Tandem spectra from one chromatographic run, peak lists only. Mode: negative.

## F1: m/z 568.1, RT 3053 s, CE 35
mz,intensity
207.0,18
304.2,20
347.8,100
348.9,5
500.7,4

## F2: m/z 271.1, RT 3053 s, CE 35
mz,intensity
151.0,100
152.1,8
165.0,4
177.0,19
227.0,4

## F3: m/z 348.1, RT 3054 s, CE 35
mz,intensity
206.9,100
208.0,13
290.9,27
304.1,94
305.1,17

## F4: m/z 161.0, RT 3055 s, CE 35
mz,intensity
86.8,2
125.0,50
129.8,3
130.8,6
132.5,3
134.1,3
142.7,3
160.9,100

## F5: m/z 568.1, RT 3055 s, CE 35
mz,intensity
207.0,15
304.0,15
347.8,100
348.7,5
521.8,7

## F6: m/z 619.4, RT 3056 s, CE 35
mz,intensity
221.9,10
304.6,7
379.0,9
395.8,14
434.5,8
437.7,6
465.9,21
480.5,6
482.7,75
483.8,50
484.7,14
493.1,20
505.8,8
514.6,9
519.2,6
535.7,20
549.8,34
550.7,57
551.9,17
552.8,11
560.1,8
560.9,11
573.1,48
573.8,100
576.6,7
600.6,16
602.0,30
617.4,11

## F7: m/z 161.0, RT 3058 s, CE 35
mz,intensity
89.0,7
116.2,6
116.8,8
125.0,100
143.0,7
161.0,80

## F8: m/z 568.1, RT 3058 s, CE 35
mz,intensity
206.9,16
304.2,22
347.8,100
500.5,5
521.9,9

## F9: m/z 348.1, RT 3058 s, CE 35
mz,intensity
207.0,97
208.0,12
290.9,25
304.0,100
305.1,23

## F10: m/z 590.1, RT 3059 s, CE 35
mz,intensity
207.0,53
208.0,7
304.1,53
305.2,8
448.9,100
450.0,19
452.7,8
454.6,4
462.6,9
497.1,11
520.7,14
522.0,11
522.8,45
531.9,37
532.9,10
542.0,14
543.1,16
544.6,5
545.4,8
546.3,6
573.0,6
590.4,5

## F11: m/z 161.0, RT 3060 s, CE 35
mz,intensity
85.1,3
125.0,53
126.0,6
131.4,5
143.0,2
160.9,100

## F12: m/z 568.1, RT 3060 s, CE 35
mz,intensity
206.9,22
218.8,5
304.1,17
347.9,100
521.8,7

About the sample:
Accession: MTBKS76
